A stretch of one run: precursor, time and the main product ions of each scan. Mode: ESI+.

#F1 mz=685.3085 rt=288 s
#1 343.166:371
#2 344.174:1000
#3 345.178:187
#4 466.234:50
#5 514.236:108
#6 515.244:186
#7 516.248:71
#8 637.307:82
#9 685.308:337

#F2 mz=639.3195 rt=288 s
#1 180.100:41
#2 303.169:46
#3 331.151:41
#4 343.166:763
#5 344.174:1000
#6 345.178:379
#7 346.184:56
#8 381.258:67
#9 466.237:92
#10 467.235:45
#11 468.250:148
#12 469.255:89
#13 470.267:175
#14 471.271:60
#15 516.254:130
#16 637.304:115
#17 639.321:275

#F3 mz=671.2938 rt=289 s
#1 166.085:47
#2 180.103:93
#3 301.155:176
#4 302.159:45
#5 303.173:81
#6 343.166:488
#7 344.173:1000
#8 345.178:390
#9 383.126:44
#10 468.249:403
#11 469.254:104
#12 470.265:333
#13 471.268:103
#14 547.220:95
#15 548.224:239
#16 549.227:50
#17 671.292:512

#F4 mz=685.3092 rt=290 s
#1 343.167:391
#2 344.173:1000
#3 345.177:218
#4 466.234:49
#5 514.238:101
#6 515.244:196
#7 516.250:67
#8 637.306:67
#9 685.308:260

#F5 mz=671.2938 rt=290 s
#1 180.103:101
#2 301.156:160
#3 302.161:40
#4 303.169:78
#5 343.167:480
#6 344.173:1000
#7 345.180:350
#8 346.188:65
#9 468.250:383
#10 469.254:122
#11 470.268:262
#12 471.271:55
#13 547.215:57
#14 548.226:194
#15 671.294:356

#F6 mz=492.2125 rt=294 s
#1 121.102:28
#2 128.111:34
#3 129.103:27
#4 133.102:33
#5 147.120:31
#6 180.104:34
#7 362.150:86
#8 363.154:42
#9 458.095:32
#10 492.213:1000

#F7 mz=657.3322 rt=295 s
#1 124.076:323
#2 180.103:1000
#3 181.107:177
#4 182.027:91
#5 188.076:69
#6 200.040:81
#7 299.137:56
#8 301.157:120
#9 302.161:89
#10 303.136:61
#11 303.171:901
#12 304.176:80
#13 331.169:56
#14 349.147:69
#15 359.162:73
#16 367.170:453
#17 368.173:106
#18 466.232:129
#19 467.233:61
#20 468.251:113
#21 469.256:83
#22 513.225:66

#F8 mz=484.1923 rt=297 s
#1 108.082:51
#2 124.077:64
#3 139.112:72
#4 168.101:88
#5 174.069:195
#6 180.101:89
#7 188.083:59
#8 200.083:59
#9 241.124:68
#10 242.131:93
#11 242.985:63
#12 252.984:58
#13 271.143:84
#14 281.000:58
#15 299.139:152
#16 323.050:57
#17 329.156:50
#18 330.158:109
#19 331.165:412
#20 358.153:324
#21 359.160:1000
#22 360.163:255

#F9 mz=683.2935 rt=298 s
#1 329.183:64
#2 343.166:1000
#3 344.169:238
#4 464.215:44
#5 512.219:48
#6 683.291:124

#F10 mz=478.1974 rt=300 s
#1 124.076:16
#2 135.081:16
#3 151.097:14
#4 177.078:24
#5 180.102:17
#6 251.126:19
#7 271.144:23
#8 299.139:26
#9 329.153:18
#10 330.162:23
#11 331.163:50
#12 358.153:92
#13 359.163:99
#14 383.281:31
#15 384.283:15
#16 404.173:15
#17 442.231:14
#18 446.169:57
#19 447.164:14
#20 476.289:13
#21 478.196:1000

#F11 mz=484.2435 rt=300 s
#1 148.074:55
#2 152.071:94
#3 166.086:92
#4 168.103:55
#5 180.102:88
#6 194.083:50
#7 271.145:161
#8 281.130:43
#9 299.140:223
#10 300.145:48
#11 301.154:42
#12 330.159:133
#13 331.166:338
#14 332.171:60
#15 357.147:55
#16 358.154:340
#17 359.161:1000
#18 360.165:254
#19 361.164:61
#20 481.196:96

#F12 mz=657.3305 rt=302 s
#1 180.102:1000
#2 181.105:140
#3 303.170:179
#4 351.174:46

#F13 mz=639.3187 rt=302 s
#1 180.103:204
#2 299.139:133
#3 301.154:105
#4 329.149:168
#5 343.164:190
#6 344.173:361
#7 345.179:155
#8 438.204:347
#9 439.211:116
#10 450.206:235
#11 464.219:267
#12 465.227:332
#13 466.232:790
#14 467.238:190
#15 470.264:140
#16 512.222:1000
#17 513.225:747
#18 514.233:632
#19 591.318:386
#20 592.322:134
#21 637.303:457
#22 639.317:614

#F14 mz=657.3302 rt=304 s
#1 180.102:1000
#2 181.107:132
#3 303.171:165
#4 351.172:42

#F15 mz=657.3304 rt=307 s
#1 180.103:1000
#2 181.106:127
#3 303.171:186
#4 304.174:45
#5 351.175:43
#6 466.238:47

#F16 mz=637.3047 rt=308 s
#1 180.101:46
#2 299.139:250
#3 331.164:119
#4 343.171:63
#5 344.173:104
#6 450.199:51
#7 464.221:62
#8 465.230:61
#9 466.234:1000
#10 467.238:271
#11 468.243:58
#12 512.221:97
#13 513.226:78
#14 637.304:253

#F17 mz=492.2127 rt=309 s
#1 107.086:22
#2 145.103:20
#3 180.102:36
#4 266.175:26
#5 291.157:26
#6 375.211:18
#7 460.191:57
#8 489.312:16
#9 490.203:16
#10 492.211:1000

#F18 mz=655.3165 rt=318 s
#1 108.080:76
#2 148.076:181
#3 150.092:180
#4 166.086:1000
#5 167.092:93
#6 168.102:709
#7 169.105:113
#8 180.102:385
#9 273.160:176
#10 277.118:43
#11 279.152:59
#12 291.168:207
#13 301.153:44
#14 302.158:60
#15 303.173:99
#16 304.175:43
#17 321.164:141
#18 322.166:72
#19 339.174:513
#20 340.176:120
#21 341.151:100
#22 530.228:43

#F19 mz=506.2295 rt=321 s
#1 142.940:11
#2 147.119:12
#3 168.103:12
#4 180.101:26
#5 275.122:10
#6 310.251:13
#7 378.215:11
#8 472.114:12
#9 474.214:20
#10 506.228:1000

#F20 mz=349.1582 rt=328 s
#1 213.101:146
#2 214.112:45
#3 224.107:64
#4 227.119:152
#5 228.125:104
#6 241.133:99
#7 243.147:181
#8 271.109:50
#9 285.123:100
#10 286.132:1000
#11 287.137:330
#12 288.138:62
#13 301.157:328
#14 302.162:202

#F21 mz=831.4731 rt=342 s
#1 184.206:188
#2 270.111:156
#3 301.107:98
#4 431.179:90
#5 437.167:85
#6 455.178:312
#7 456.181:76
#8 495.204:63
#9 619.359:64
#10 621.348:99
#11 656.383:228
#12 657.390:96
#13 696.420:85
#14 714.430:161
#15 755.417:93
#16 756.417:101
#17 773.427:470
#18 774.435:230
#19 775.435:66
#20 813.461:271
#21 814.460:174
#22 831.471:1000

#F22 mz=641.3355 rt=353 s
#1 180.102:1000
#2 181.105:117
#3 303.171:356
#4 304.174:71
#5 351.174:51
#6 516.254:53

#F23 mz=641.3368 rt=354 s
#1 180.102:1000
#2 181.106:115
#3 303.171:299
#4 304.174:62
#5 516.253:40

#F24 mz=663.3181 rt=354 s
#1 180.103:56
#2 194.062:96
#3 202.084:689
#4 203.088:84
#5 313.153:1000
#6 314.156:130
#7 325.153:383
#8 326.157:56
#9 361.155:424
#10 362.162:106
#11 373.156:124
#12 538.235:42
#13 663.318:430

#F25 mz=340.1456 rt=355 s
#1 120.079:46
#2 121.090:74
#3 138.093:115
#4 180.103:1000
#5 181.106:119
#6 204.035:74
#7 206.052:95
#8 222.045:89
#9 224.058:286
#10 240.054:82
#11 241.062:60
#12 242.069:174
#13 329.117:48

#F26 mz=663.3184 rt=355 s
#1 146.059:67
#2 180.102:64
#3 194.061:165
#4 202.084:822
#5 203.089:107
#6 313.153:1000
#7 314.157:207
#8 325.152:403
#9 326.156:84
#10 361.156:542
#11 362.159:116
#12 373.156:159
#13 663.318:406

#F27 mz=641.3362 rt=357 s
#1 180.102:1000
#2 181.106:106
#3 303.171:125
#4 351.174:45

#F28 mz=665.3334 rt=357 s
#1 148.074:70
#2 180.103:73
#3 194.062:201
#4 202.085:1000
#5 203.089:160
#6 313.152:454
#7 314.155:104
#8 315.169:553
#9 316.172:129
#10 325.153:257
#11 326.155:59
#12 327.167:162
#13 361.156:961
#14 362.159:264
#15 363.155:53
#16 373.155:246
#17 374.157:70
#18 663.318:193
#19 665.333:441

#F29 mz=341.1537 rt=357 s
#1 120.083:61
#2 131.085:57
#3 138.091:82
#4 180.102:1000
#5 181.103:101
#6 204.031:70
#7 206.048:112
#8 224.060:235
#9 225.067:55
#10 230.078:77
#11 240.053:67
#12 242.071:206

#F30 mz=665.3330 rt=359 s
#1 148.077:50
#2 194.062:223
#3 202.084:1000
#4 203.088:139
#5 313.152:322
#6 314.153:64
#7 315.169:565
#8 316.173:186
#9 325.152:103
#10 327.166:174
#11 328.166:41
#12 359.136:67
#13 361.155:900
#14 362.159:130
#15 363.155:59
#16 373.156:320
#17 374.160:79
#18 663.319:124
#19 665.331:438

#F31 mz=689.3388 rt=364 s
#1 180.103:1000
#2 181.106:120
#3 301.155:67
#4 349.158:83
#5 351.174:110

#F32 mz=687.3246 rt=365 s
#1 180.103:1000
#2 181.106:126
#3 301.156:170
#4 302.159:42
#5 349.159:198
#6 350.162:43
#7 351.174:74
#8 516.251:81

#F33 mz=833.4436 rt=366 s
#1 195.113:78
#2 210.222:287
#3 270.112:100
#4 369.277:96
#5 371.159:127
#6 395.159:181
#7 413.168:132
#8 468.302:81
#9 622.379:169
#10 658.358:277
#11 659.356:103
#12 660.349:98
#13 716.401:96
#14 717.401:122
#15 739.429:121
#16 740.420:77
#17 775.397:346
#18 776.410:134
#19 777.406:143
#20 815.430:255
#21 816.432:111
#22 833.438:1000

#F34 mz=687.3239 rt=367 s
#1 180.102:1000
#2 181.106:106
#3 301.156:245
#4 349.157:280
#5 351.176:73
#6 398.237:41
#7 516.256:112

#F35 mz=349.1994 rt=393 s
#1 107.050:268
#2 123.080:22
#3 133.066:44
#4 168.101:28
#5 179.144:35
#6 347.219:30
#7 349.199:1000

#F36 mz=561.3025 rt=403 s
#1 145.100:28
#2 167.979:29
#3 389.281:30
#4 437.204:36
#5 499.259:39
#6 561.303:1000

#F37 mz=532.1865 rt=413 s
#1 443.122:55
#2 445.118:47
#3 530.187:971
#4 532.188:1000

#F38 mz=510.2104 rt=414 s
#1 146.061:84
#2 166.087:61
#3 175.076:64
#4 178.088:121
#5 179.093:55
#6 180.102:123
#7 189.092:57
#8 201.092:92
#9 202.099:112
#10 203.108:213
#11 215.108:66
#12 217.123:64
#13 218.120:80
#14 228.987:230
#15 230.984:221
#16 258.013:1000
#17 259.017:107
#18 260.011:905
#19 260.129:77
#20 261.014:108
#21 288.023:76
#22 290.022:61

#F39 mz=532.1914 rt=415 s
#1 443.122:40
#2 445.122:41
#3 530.187:938
#4 532.188:1000

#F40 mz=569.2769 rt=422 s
#1 198.977:95
#2 434.207:67
#3 510.266:71
#4 515.240:59
#5 525.248:53
#6 569.278:1000

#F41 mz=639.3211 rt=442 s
#1 180.103:342
#2 181.104:51
#3 301.155:1000
#4 302.159:201
#5 636.436:123

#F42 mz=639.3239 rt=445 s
#1 180.103:308
#2 301.156:1000
#3 302.157:182
#4 313.274:85
#5 636.436:53

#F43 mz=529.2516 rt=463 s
#1 198.974:621
#2 199.977:48
#3 216.987:46
#4 341.305:170
#5 393.238:263
#6 437.204:1000
#7 438.211:181
#8 529.251:252

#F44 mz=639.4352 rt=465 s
#1 155.010:46
#2 165.127:44
#3 166.032:48
#4 179.144:111
#5 184.042:94
#6 198.058:77
#7 202.056:52
#8 234.149:101
#9 236.165:94
#10 313.274:217
#11 314.277:43
#12 348.218:233
#13 349.275:1000
#14 350.233:99
#15 350.280:277
#16 359.233:170
#17 360.239:44
#18 473.300:74
#19 514.352:129
#20 515.358:51

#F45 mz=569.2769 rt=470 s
#1 181.054:46
#2 437.234:78
#3 438.236:55
#4 465.233:78
#5 479.243:126
#6 480.255:78
#7 525.283:79
#8 537.250:1000
#9 538.258:303
#10 539.254:102
#11 551.261:141
#12 552.273:254
#13 553.271:72
#14 567.292:620
#15 569.282:215

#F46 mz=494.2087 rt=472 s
#1 109.102:146
#2 178.087:106
#3 201.092:121
#4 203.107:274
#5 215.107:179
#6 216.114:150
#7 217.122:88
#8 218.119:104
#9 228.988:144
#10 230.984:176
#11 242.988:83
#12 258.013:1000
#13 259.017:154
#14 260.011:833
#15 261.013:90
#16 271.167:84
#17 274.024:82
#18 281.017:87
#19 288.024:144
#20 339.235:94
#21 354.255:234
#22 433.180:120

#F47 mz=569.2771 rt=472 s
#1 509.255:59
#2 523.232:55
#3 537.250:1000
#4 538.254:406
#5 539.254:120
#6 551.263:89
#7 552.272:114
#8 554.290:42
#9 567.292:126
#10 569.279:213

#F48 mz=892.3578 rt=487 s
#1 195.063:122
#2 281.100:227
#3 282.103:69
#4 299.113:64
#5 367.139:316
#6 368.136:50
#7 385.147:71
#8 453.172:253
#9 454.184:57
#10 471.185:75
#11 539.216:210
#12 625.245:184
#13 711.281:125
#14 712.292:83
#15 720.291:57
#16 754.798:48
#17 763.302:76
#18 797.315:128
#19 797.822:60
#20 840.852:63
#21 883.351:55
#22 892.363:1000

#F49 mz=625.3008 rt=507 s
#1 477.989:49
#2 540.006:131
#3 622.029:1000
#4 623.031:284

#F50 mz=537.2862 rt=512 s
#1 184.888:71
#2 198.975:36
#3 282.282:189
#4 283.283:77
#5 299.300:39
#6 365.173:62
#7 365.307:68
#8 437.273:105
#9 508.249:42
#10 509.293:246
#11 510.294:120
#12 522.264:67
#13 535.230:187
#14 537.284:1000

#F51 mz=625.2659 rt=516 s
#1 477.990:49
#2 540.006:135
#3 558.018:48
#4 622.029:1000
#5 623.032:271

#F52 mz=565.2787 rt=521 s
#1 184.889:48
#2 463.215:30
#3 507.235:76
#4 508.242:38
#5 533.268:32
#6 534.258:35
#7 550.256:59
#8 551.252:35
#9 563.375:30
#10 565.281:1000

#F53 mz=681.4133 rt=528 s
#1 109.100:28
#2 191.103:18
#3 351.225:93
#4 352.232:35
#5 449.283:36
#6 467.288:29
#7 468.294:18
#8 485.362:19
#9 509.300:19
#10 527.313:130
#11 528.313:35
#12 529.325:26
#13 581.246:20
#14 589.349:19
#15 603.384:123
#16 604.382:60
#17 605.382:18
#18 621.391:108
#19 622.393:48
#20 637.297:19
#21 663.395:50
#22 681.413:1000

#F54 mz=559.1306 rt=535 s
#1 184.887:28
#2 198.975:19
#3 223.064:33
#4 227.044:21
#5 287.009:24
#6 301.060:35
#7 357.068:46
#8 385.182:19
#9 465.241:22
#10 559.132:1000

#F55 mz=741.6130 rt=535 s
#1 116.071:77
#2 380.317:486
#3 381.325:81
#4 382.317:28
#5 393.241:72
#6 439.389:127
#7 683.425:32
#8 741.613:1000

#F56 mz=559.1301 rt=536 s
#1 184.890:73
#2 198.975:86
#3 287.007:42
#4 301.063:36
#5 357.068:43
#6 465.237:64
#7 486.434:48
#8 557.271:46
#9 559.131:1000

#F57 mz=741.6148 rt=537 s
#1 116.071:49
#2 380.318:516
#3 381.318:154
#4 391.192:33
#5 393.236:46
#6 439.399:86
#7 741.613:1000

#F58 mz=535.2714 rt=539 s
#1 176.993:13
#2 184.891:10
#3 195.003:17
#4 242.851:10
#5 282.280:40
#6 299.061:15
#7 299.307:13
#8 341.302:13
#9 355.071:11
#10 393.237:10
#11 437.265:10
#12 447.215:17
#13 463.284:15
#14 476.257:29
#15 477.263:15
#16 506.229:21
#17 507.274:56
#18 508.276:14
#19 509.290:65
#20 510.290:13
#21 522.264:15
#22 535.272:1000

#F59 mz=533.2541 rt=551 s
#1 282.283:64
#2 433.204:120
#3 434.249:160
#4 435.221:136
#5 435.255:462
#6 436.261:228
#7 437.270:292
#8 447.218:442
#9 448.224:86
#10 449.234:368
#11 461.238:97
#12 462.244:108
#13 463.288:191
#14 464.283:55
#15 465.299:79
#16 476.253:79
#17 506.234:227
#18 507.275:1000
#19 508.273:260
#20 509.291:694
#21 520.251:130
#22 533.255:367

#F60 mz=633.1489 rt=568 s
#1 223.062:17
#2 226.950:16
#3 299.066:15
#4 356.074:28
#5 357.063:19
#6 361.023:24
#7 631.467:24
#8 633.149:1000

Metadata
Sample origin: Kyphosus
Instrument: maXis
Study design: Untargeted LC-MS/MS of digesta from gut subsections of Kyphosus fish (stomach, midgut, hindgut, pyloric caeca) to describe how gut metabolomes change along the gastrointestinal tract. The design is observational, with five fish sampled at several gut positions, paired with 16S microbiota profiling.
Extract: 50% MeOH/H2O
Gut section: hindgut 2
Material: gut digesta
Method: polar C18, ESI positive, DDA, maXis HD
Title: Fishgut Samples from Kona June 2019
MassIVE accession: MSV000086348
